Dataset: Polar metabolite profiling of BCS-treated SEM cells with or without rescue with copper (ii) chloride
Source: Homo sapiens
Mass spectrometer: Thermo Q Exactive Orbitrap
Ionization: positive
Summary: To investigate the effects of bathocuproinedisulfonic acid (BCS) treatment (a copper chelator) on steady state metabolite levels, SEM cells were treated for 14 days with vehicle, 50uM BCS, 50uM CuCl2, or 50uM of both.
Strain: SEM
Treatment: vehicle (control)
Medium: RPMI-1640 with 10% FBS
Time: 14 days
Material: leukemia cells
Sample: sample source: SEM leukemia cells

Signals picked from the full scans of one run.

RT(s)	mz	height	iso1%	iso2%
519	310.112	1.1e6	11	-
519	247.092	1.0e6	13	-
520	120.065	2.8e7	4	1
520	125.076	1.6e7	-	-
520	233.077	1.1e7	8	1
520	102.055	4.4e6	4	-
520	74.060	2.6e6	-	-
520	215.066	2.3e6	9	-
520	107.065	1.9e6	-	-
520	78.067	1.6e6	-	-
520	189.037	1.4e6	-	-
522	358.114	2.2e6	11	-
522	363.069	2.1e6	11	-
522	460.146	1.5e6	16	-
523	132.066	2.0e8	6	1
523	86.060	4.2e6	4	-
523	472.145	1.3e6	21	-
523	114.055	1.2e6	-	-
529	258.110	2.0e8	9	1
529	132.076	3.6e7	5	1
529	184.073	1.2e6	-	-
529	124.999	9.9e5	-	-
531	280.091	3.1e6	11	-
531	129.066	1.3e6	-	-
532	90.055	8.4e6	3	-
532	94.062	4.4e6	-	-
534	441.161	2.8e7	20	3
534	133.069	3.2e6	-	-
534	336.087	2.5e6	11	-
537	244.081	6.0e6	11	-
538	323.094	1.9e6	11	6
540	126.022	2.2e7	2	4
540	251.036	9.0e5	-	-
540	148.004	8.2e5	-	-
540	228.111	8.1e5	-	-
540	248.035	8.1e5	-	-
541	170.058	9.8e6	4	-
541	84.044	1.5e6	-	-
541	214.071	1.0e6	-	-
543	101.071	8.3e5	-	-
546	130.044	8.2e5	-	-
547	348.069	1.7e6	12	-
549	130.050	2.0e8	0	1
549	147.076	2.0e8	0	1
549	131.053	1.2e7	2	-
549	148.080	1.0e7	2	1
549	171.076	3.1e6	9	-
549	146.092	1.9e6	7	4
549	293.145	8.1e5	-	-
550	84.044	8.1e6	4	-
550	169.058	4.8e6	6	-
550	101.071	2.7e6	5	-
550	148.073	1.6e6	5	-
552	130.046	1.4e6	-	-
552	147.070	1.2e6	-	-
552	342.102	8.6e5	-	-
553	664.113	7.1e6	22	6
553	189.196	3.7e6	-	-
553	249.108	1.4e6	14	-
553	128.143	1.1e6	-	-
559	133.061	2.7e7	4	1
559	104.107	1.2e7	5	-
559	263.087	3.3e6	10	-
559	87.055	1.8e6	4	-
560	155.043	4.7e6	5	-
560	90.055	1.9e6	-	-
560	116.034	9.8e5	-	-
565	190.071	9.9e5	8	-
566	104.071	3.8e6	5	-
569	84.044	7.9e6	-	-
569	333.085	4.7e6	11	-
569	118.086	2.5e6	5	-
569	361.182	1.1e6	17	-
571	302.097	3.0e6	13	-
571	355.067	8.5e5	16	-
571	252.108	8.0e5	-	-
572	170.042	2.0e6	-	-
572	229.082	1.1e6	-	-
574	148.060	3.5e8	6	1
574	130.050	1.5e8	5	1
574	212.095	2.2e7	7	4
574	84.044	1.9e7	4	-
574	102.055	1.5e7	5	-
574	154.074	9.3e6	-	-
574	106.050	2.8e6	-	-
574	136.064	2.5e6	-	-
574	171.076	2.1e6	-	-
574	144.982	2.0e6	5	-
574	76.039	1.7e6	-	-
574	149.057	1.5e6	-	-
574	110.057	1.3e6	-	-
574	131.034	1.2e6	-	-
574	146.165	9.6e5	-	-
574	317.082	8.5e5	-	-
575	216.063	2.8e6	-	-
575	238.045	9.2e5	-	-
577	340.026	1.2e6	-	-
578	222.029	1.4e6	-	-
580	206.055	5.9e6	-	-
580	184.060	8.8e5	-	-
581	184.065	4.4e6	-	-
581	184.084	1.6e6	-	-
583	125.000	4.2e6	-	-
583	395.159	2.9e6	11	-
583	242.126	1.7e6	-	-
584	184.073	6.5e8	5	1
584	367.137	1.3e8	11	2
584	427.104	8.7e6	12	-
584	389.120	2.6e6	10	-
584	550.206	2.0e6	16	-
584	98.984	9.4e5	-	-
586	185.070	2.0e6	-	-
590	262.050	1.8e7	-	-
590	159.076	1.1e6	-	-
592	166.071	2.1e6	-	-
592	134.045	2.0e6	-	-
592	176.103	1.4e6	-	-
592	139.055	1.3e6	-	-
592	710.112	8.2e5	29	-
593	399.143	5.8e6	17	5
593	688.129	5.4e6	25	12
596	508.071	1.2e7	15	8
596	321.092	1.5e6	16	-
598	505.069	1.1e8	21	8
598	173.021	3.7e6	2	-
598	306.074	3.4e6	11	6
598	475.094	1.8e6	20	10
598	98.984	1.1e6	-	-
601	527.051	2.3e6	25	11
603	250.092	1.8e6	10	-
605	263.087	1.2e6	14	-
606	158.154	8.2e5	-	-
608	166.071	3.8e7	5	1
608	131.118	9.8e5	-	-
608	120.065	8.4e5	-	-
611	428.035	4.3e6	10	-
614	608.088	5.6e6	19	5
614	340.026	1.5e6	12	5
614	138.055	1.2e6	8	-
615	189.196	3.7e6	11	-
615	204.086	2.4e6	8	-
615	630.066	1.1e6	20	-
617	102.128	8.5e5	7	-
620	114.091	1.6e6	-	-
621	131.118	2.5e6	8	-
623	249.045	1.4e6	-	-
624	275.087	1.9e6	10	-
633	263.123	2.4e6	12	-
638	207.061	9.5e6	6	1
638	144.982	1.9e6	5	45
638	335.073	1.2e6	11	-
640	128.034	1.1e7	5	-
640	172.024	1.5e6	7	-
640	145.061	1.2e6	5	-
640	161.056	1.2e6	5	-
640	146.045	1.1e6	-	-
641	203.053	3.9e6	8	-
641	244.079	8.1e5	-	-
649	88.112	1.1e6	-	-
659	261.071	2.4e6	9	3
661	231.011	1.3e6	6	-
664	365.081	8.8e5	15	-
667	405.008	2.7e6	10	3
667	584.087	1.7e6	19	5
667	291.129	1.7e6	11	-
668	422.035	8.5e5	12	-
670	508.002	1.9e7	12	3
670	212.095	1.3e7	8	4
670	529.971	7.1e6	23	16
670	570.996	2.9e6	26	16
670	589.008	7.9e5	28	20
674	136.062	1.6e6	6	-
677	177.051	1.2e6	-	-
677	134.045	1.0e6	-	-
686	277.102	1.2e6	11	-
689	305.097	1.8e6	11	-
691	327.079	1.4e6	11	-
695	242.642	1.3e6	24	-
698	156.077	1.1e6	-	-
709	307.076	1.5e6	11	-
715	619.162	8.3e5	21	10
729	506.944	1.1e6	24	15
730	484.975	2.7e6	10	4
730	502.002	1.9e6	11	3
737	215.016	8.8e5	8	-
749	483.991	1.6e6	12	3
764	188.176	1.1e6	11	-
772	133.097	1.2e6	6	-
778	254.996	1.3e6	10	4
788	149.023	1.9e6	-	-
788	523.998	1.6e6	11	3
792	161.128	1.0e6	8	-
805	165.088	5.3e6	-	-
805	156.077	2.7e6	-	-
825	149.023	1.7e6	-	-
833	165.088	5.7e6	-	-
833	156.077	2.7e6	-	-
834	322.076	1.6e7	12	2
834	344.057	1.3e7	12	2
834	155.127	7.8e6	-	-
